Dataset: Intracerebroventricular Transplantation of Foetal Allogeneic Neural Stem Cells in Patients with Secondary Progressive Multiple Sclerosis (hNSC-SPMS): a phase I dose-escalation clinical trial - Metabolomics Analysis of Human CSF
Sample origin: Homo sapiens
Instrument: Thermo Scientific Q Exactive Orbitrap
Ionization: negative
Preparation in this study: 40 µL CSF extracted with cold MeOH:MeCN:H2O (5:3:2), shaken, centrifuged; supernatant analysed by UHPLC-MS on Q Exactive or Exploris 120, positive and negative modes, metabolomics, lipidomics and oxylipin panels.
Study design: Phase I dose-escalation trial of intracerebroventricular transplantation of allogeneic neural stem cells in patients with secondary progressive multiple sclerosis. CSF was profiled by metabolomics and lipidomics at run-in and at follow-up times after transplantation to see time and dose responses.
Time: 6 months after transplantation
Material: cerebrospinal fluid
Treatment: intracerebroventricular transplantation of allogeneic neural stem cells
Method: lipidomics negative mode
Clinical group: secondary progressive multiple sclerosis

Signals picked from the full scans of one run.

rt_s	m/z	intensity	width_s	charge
245	222.678	1.0e4	3	-
245	184.134	8.8e3	8	-
245	505.052	8.5e3	8	-
245	286.000	6.9e3	2	-
245	148.051	8.7e3	3	-
245	667.142	7.6e3	5	-
246	1017.857	9.3e3	5	-
246	251.140	8.6e3	9	-
246	327.193	8.7e3	5	-
246	177.066	8.2e3	8	-
246	160.061	8.2e3	5	-
247	232.965	1.7e4	48	-
247	236.985	1.0e4	6	-
247	479.255	8.8e3	6	-
247	237.029	8.3e3	8	-
247	255.172	1.1e4	4	-
248	408.268	1.4e4	66	-
248	1097.955	1.1e4	9	-
248	391.306	9.7e3	9	-
248	240.161	8.9e3	9	-
248	279.172	8.2e3	6	-
248	220.996	7.4e3	3	-
248	202.029	2.3e4	8	-
248	301.024	1.0e4	18	-
248	143.082	9.3e3	25	-
248	178.942	8.0e3	9	-
248	669.121	7.0e3	3	-
248	217.119	1.8e4	56	-
248	219.114	1.2e4	31	-
248	231.143	1.0e4	17	-
248	214.108	1.0e4	8	-
248	683.172	9.7e3	7	-
248	245.151	9.6e3	15	-
248	165.939	9.2e3	3	-
248	204.124	9.2e3	12	-
248	265.947	9.0e3	5	-
248	188.082	8.6e3	3	-
248	255.822	7.9e3	3	-
248	232.155	7.2e3	2	-
249	224.032	7.0e4	18	-
249	743.194	9.3e3	13	-
249	232.975	8.8e3	6	-
249	239.159	7.7e3	4	-
249	257.176	7.0e3	3	-
249	152.082	1.1e4	19	-
249	220.109	8.8e3	7	-
249	194.118	7.8e3	5	-
250	171.077	1.3e4	68	-
250	990.838	8.5e3	4	-
250	279.233	8.3e3	6	-
250	205.159	8.1e3	11	-
250	311.100	7.5e3	3	-
250	215.129	1.1e4	6	-
250	445.240	9.5e3	13	-
250	205.098	8.9e3	10	-
250	197.118	8.8e3	3	-
250	226.108	8.8e3	10	-
250	179.056	8.1e3	2	-
250	173.092	2.0e4	83	-
250	212.093	8.1e3	4	-
250	286.203	8.0e3	4	-
251	202.098	9.4e3	9	-
251	208.098	8.5e3	7	-
252	198.124	1.0e4	7	-
252	267.136	8.1e3	5	-
252	184.134	6.8e3	3	-
253	161.071	9.2e3	9	-
253	255.172	8.3e3	6	-
253	238.145	7.2e3	3	-
253	1097.957	1.2e4	3	1
253	194.093	9.8e3	18	-
253	131.070	9.6e3	19	-
253	175.087	8.4e3	14	-
253	353.201	7.6e3	8	-
254	365.165	1.7e4	59	-
254	223.377	1.6e4	7	-
254	991.835	1.2e4	9	-
254	142.050	1.1e4	28	-
254	222.678	8.9e3	3	-
254	453.272	1.6e4	71	-
254	1016.855	1.1e4	16	-
254	182.118	1.0e4	5	-
254	250.145	9.2e3	13	-
254	162.019	8.0e3	9	-
255	207.011	1.9e4	64	-
255	221.067	1.4e4	66	-
255	148.051	7.8e3	4	-
255	594.376	1.1e4	51	-
255	195.077	1.1e4	48	-
255	720.151	1.0e4	2	-
255	201.113	9.6e3	13	-
255	213.113	7.8e3	8	-
255	292.062	2.0e4	31	-
255	292.026	1.7e4	11	-
256	467.287	3.3e4	70	-
256	343.192	1.9e4	43	-
256	534.355	1.4e4	62	-
256	548.425	1.3e4	33	-
256	391.192	1.1e4	8	-
256	195.811	8.4e3	4	-
256	475.383	8.2e3	3	-
256	680.551	1.3e4	31	-
256	227.129	8.6e3	3	-
256	283.029	7.6e3	3	-
256	194.981	7.2e3	2	-
257	953.860	6.1e4	38	1
257	407.266	4.9e4	76	-
257	990.838	1.2e4	4	-
257	238.990	1.2e4	29	-
257	579.358	1.1e4	31	-
257	142.086	9.4e3	8	-
257	702.337	7.2e3	6	-
257	329.289	4.9e4	54	1
257	646.132	1.4e4	33	-
257	669.121	9.5e3	6	-
257	643.576	8.8e3	5	-
257	375.294	7.8e4	50	-
257	312.173	2.1e4	74	-
257	705.572	1.4e4	42	-
257	471.300	1.2e4	30	-
257	485.004	8.3e3	2	-
258	999.864	9.9e3	12	-
258	212.093	8.8e3	3	-
258	146.081	8.4e3	4	-
258	243.135	8.2e3	2	-
259	281.125	1.8e4	57	-
259	468.289	1.2e4	34	-
259	597.100	8.9e3	4	-
259	239.077	5.0e4	66	-
259	278.188	1.9e4	62	-
259	989.836	1.5e4	36	-
259	365.219	1.4e4	35	-
259	285.271	1.2e4	85	-
259	554.347	1.1e4	43	-
259	194.981	9.3e3	7	-
259	226.108	8.4e3	6	-
259	285.114	8.3e3	5	-
259	425.277	7.2e3	3	-
260	305.198	7.9e4	61	1
260	571.112	3.3e4	32	1
260	511.359	2.5e4	24	-
260	955.863	2.5e4	37	-
260	282.252	1.2e4	72	-
260	618.485	1.2e4	40	-
260	859.708	9.7e3	2	-
260	431.033	9.0e3	7	-
260	449.295	8.6e3	3	-
260	207.139	8.4e3	8	-
260	448.083	9.7e3	5	-
260	199.097	9.5e3	27	-
260	210.066	9.3e3	14	-
261	478.253	5.8e4	62	-
261	1097.956	1.2e4	11	-
261	721.148	1.1e4	7	-
261	165.939	9.4e3	15	-
261	197.154	8.6e3	4	-
261	365.266	2.2e4	28	-
261	376.297	2.0e4	27	-
261	391.306	1.4e4	28	-
261	222.678	1.3e4	6	-
261	445.240	1.2e4	12	-
261	439.153	1.1e4	32	-
262	137.027	1.6e4	88	-
262	432.124	1.1e4	7	-
262	507.086	1.1e4	6	-
262	1013.880	9.8e3	6	-
262	183.138	8.8e3	4	-
262	615.297	7.7e3	4	-
262	223.376	2.0e4	6	-
262	414.159	1.7e4	36	-
262	154.933	1.5e4	29	-
262	717.615	9.7e3	8	-
263	155.910	5.0e4	57	-
263	1027.896	1.4e4	41	1
263	704.599	1.2e4	31	-
263	475.383	1.1e4	3	-
263	683.173	9.9e3	12	-
263	173.989	8.5e3	4	-
263	291.200	6.8e4	66	-
263	509.362	5.3e4	52	-
263	443.243	2.6e4	47	-
263	512.238	1.9e4	57	-
263	535.405	1.5e4	33	-
263	243.180	1.3e4	34	-
263	196.842	1.2e4	36	-
263	212.093	9.3e3	9	-
263	429.124	9.2e3	2	-
263	301.024	9.1e3	5	-
263	177.017	9.0e3	6	-
263	353.201	8.2e3	4	-
263	295.228	8.0e3	6	-
263	305.024	4.8e4	29	-
263	387.027	4.0e4	25	-
263	469.030	1.8e4	27	-
263	309.175	1.7e4	33	-
263	391.317	1.6e4	30	-
263	551.033	1.5e4	24	-
263	173.885	1.2e4	44	-
263	582.378	9.0e3	8	-
263	649.010	8.8e3	3	-
263	167.019	8.2e3	4	-
264	227.108	4.2e4	74	-
264	417.193	4.2e4	56	-
264	257.819	1.6e4	28	-
264	567.007	1.6e4	27	-
264	647.131	1.6e4	28	-
264	501.088	1.6e4	30	-
264	357.142	1.4e4	55	-
264	574.110	1.0e4	8	-
264	227.129	9.5e3	7	-
264	183.037	9.2e3	18	-
264	367.359	8.5e3	8	-
264	191.082	8.4e3	6	-
264	325.185	9.5e4	68	-
264	235.974	3.1e4	29	-
264	211.953	2.7e4	42	-
264	237.993	1.0e4	13	-
264	145.086	9.4e3	5	-
264	403.177	8.3e3	3	-
265	385.173	1.1e4	18	-
265	135.044	9.5e3	19	-
265	418.326	8.8e3	4	-
265	585.286	8.7e3	15	-
265	207.088	8.5e3	5	-
265	243.900	8.3e3	8	-
265	236.096	8.0e3	4	-
265	743.195	7.4e3	4	-
265	186.924	9.4e3	26	-
265	206.974	3.5e4	33	-
265	198.907	2.9e4	54	-
265	524.113	2.0e4	32	-
265	279.233	1.1e4	20	-
265	237.029	1.1e4	27	-
265	221.842	1.0e4	5	-
265	174.001	8.2e3	3	-
265	220.996	7.9e3	3	-
266	311.169	9.9e4	70	-
266	157.907	4.2e4	55	-
266	501.206	3.8e4	34	-
266	126.904	3.5e4	73	-
266	171.888	2.0e4	43	-
266	152.936	2.0e4	29	-
266	165.058	1.8e4	58	-
266	403.001	1.7e4	27	-
266	255.823	1.3e4	28	-
266	161.913	1.1e4	27	-
266	201.113	9.1e3	2	-
266	227.140	8.4e3	7	-
266	201.098	7.4e3	2	-
266	277.185	1.0e5	66	-
266	498.094	5.3e4	43	-
266	453.206	3.4e4	34	1
266	447.135	2.3e4	60	-
266	455.166	1.5e4	36	-
266	485.004	1.4e4	22	-
266	340.204	1.2e4	54	-
266	200.904	1.1e4	25	-
266	159.905	1.1e4	45	-
266	478.294	1.1e4	29	-
266	250.048	1.0e4	21	-
266	279.164	9.7e3	28	-
266	197.154	9.0e3	7	-
266	241.156	7.3e3	2	-
266	773.635	7.1e3	2	-
267	375.182	6.7e4	65	-
267	503.202	1.6e4	27	-
267	597.100	1.3e4	13	-
267	286.001	1.0e4	14	-
267	448.083	9.7e3	5	-
267	582.141	9.4e3	3	-
267	211.170	7.7e3	3	-
267	463.235	5.0e4	60	-
267	573.110	2.1e4	36	-
267	243.160	7.3e3	5	-
267	567.297	1.6e4	55	-
267	174.991	1.1e4	26	-
267	285.114	9.3e3	10	-
267	298.157	7.6e3	3	-
267	582.378	7.3e3	3	-
268	449.295	9.5e3	3	-
268	215.165	9.0e3	8	-
268	479.256	1.3e4	30	-
269	453.169	3.7e4	60	-
269	273.979	3.3e4	40	-
269	464.238	1.7e4	32	-
269	429.124	9.5e3	5	-
269	512.362	8.0e3	4	-
269	526.253	5.9e4	64	-
269	535.405	1.5e4	15	-
269	302.148	1.4e4	68	-
269	179.071	1.1e4	16	-
269	195.810	9.3e3	5	-
270	500.091	3.0e4	29	-
270	489.250	2.2e4	38	-
270	326.188	2.1e4	63	-
270	265.947	1.4e4	30	-
270	292.204	1.3e4	33	-
270	497.168	1.1e4	19	-
270	320.998	1.0e4	7	-
270	702.337	1.0e4	13	-
270	215.093	9.3e3	7	-
270	191.107	7.2e3	3	-
270	298.247	6.7e3	5	-
270	139.006	4.4e4	65	-
270	477.214	3.5e4	57	-
270	222.678	9.8e3	6	-
270	196.098	9.2e3	7	-
270	146.081	6.6e3	4	-
271	166.993	3.4e4	78	-
271	293.180	2.5e4	65	-
271	371.157	1.2e4	48	-
271	720.151	8.4e3	5	-
271	339.200	6.0e4	62	-
271	437.209	3.3e4	38	-
271	205.090	1.7e4	59	-
271	165.939	9.5e3	4	-
271	213.124	8.4e3	9	-
271	859.708	7.9e3	4	-
271	250.156	6.7e3	5	-
272	236.985	1.2e4	31	-
272	221.842	8.3e3	6	-
272	743.195	7.8e3	4	-
272	145.086	7.8e3	5	-
272	153.022	6.9e3	4	-
272	214.108	6.5e3	6	-
272	649.010	1.1e4	12	-
272	615.297	8.2e3	6	-
272	267.233	8.1e3	5	-
272	126.055	7.9e3	10	-
273	201.113	1.1e4	5	-
273	431.033	8.5e3	5	-
273	209.085	1.4e4	60	-
273	454.173	1.1e4	29	-
273	286.000	1.0e4	7	-
273	423.193	9.6e3	25	-
273	301.145	7.1e4	66	-
273	288.996	2.0e4	30	-
273	223.377	1.5e4	7	-
273	502.209	1.4e4	38	-
273	730.178	1.2e4	4	-
273	525.113	9.2e3	7	-
273	222.952	7.7e3	4	-
273	173.989	7.5e3	7	-
273	242.140	7.2e3	5	-
274	225.927	3.5e4	60	-
274	376.186	1.8e4	30	-
274	227.129	8.9e3	4	-
274	177.017	8.0e3	6	-
274	1267.144	7.3e3	2	-
274	527.257	1.5e4	49	-
274	197.808	1.2e4	36	-
274	418.196	1.1e4	27	-
275	243.197	1.1e4	22	-
275	473.219	1.0e4	25	-
275	250.145	1.0e4	24	-
275	289.032	8.0e3	4	-
275	213.113	7.4e3	5	-
275	297.153	4.7e4	62	1
275	243.900	9.4e3	3	-
275	265.148	5.8e4	66	-
275	701.334	1.9e4	49	-
275	659.324	8.3e3	4	-
276	305.216	2.4e4	60	-
276	239.159	1.4e4	28	-
276	388.177	8.5e3	4	-
276	429.125	8.0e3	7	-
276	263.950	3.5e4	34	-
276	207.139	1.1e4	16	-
276	478.217	1.1e4	21	-
276	743.381	8.9e3	6	-
277	511.234	5.2e4	64	-
277	497.168	1.1e4	10	-
277	320.998	8.9e3	5	-
277	220.109	8.8e3	3	-
277	146.081	8.1e3	6	-
277	367.359	8.0e3	2	-
277	288.031	6.0e4	64	-
277	761.391	1.8e4	63	-
277	207.088	8.5e3	9	-
277	468.289	8.1e3	8	-
277	643.576	7.3e3	4	-
278	232.975	1.1e4	28	-
278	202.098	7.7e3	8	-
278	181.053	1.8e4	58	-
278	719.345	1.7e4	31	1
278	283.192	9.2e3	3	-
278	195.811	8.4e3	5	-
278	704.599	7.9e3	4	-
278	717.615	7.7e3	5	-
279	290.969	1.2e4	28	-
279	454.209	1.1e4	7	-
279	223.109	9.1e3	5	-
280	519.297	1.5e4	55	-
280	438.177	1.5e4	29	-
280	471.300	9.2e3	11	-
280	219.845	1.4e4	28	-
280	221.842	8.1e3	5	-
280	762.395	7.4e3	6	-
280	359.151	1.6e4	33	-
280	510.120	1.2e4	29	-
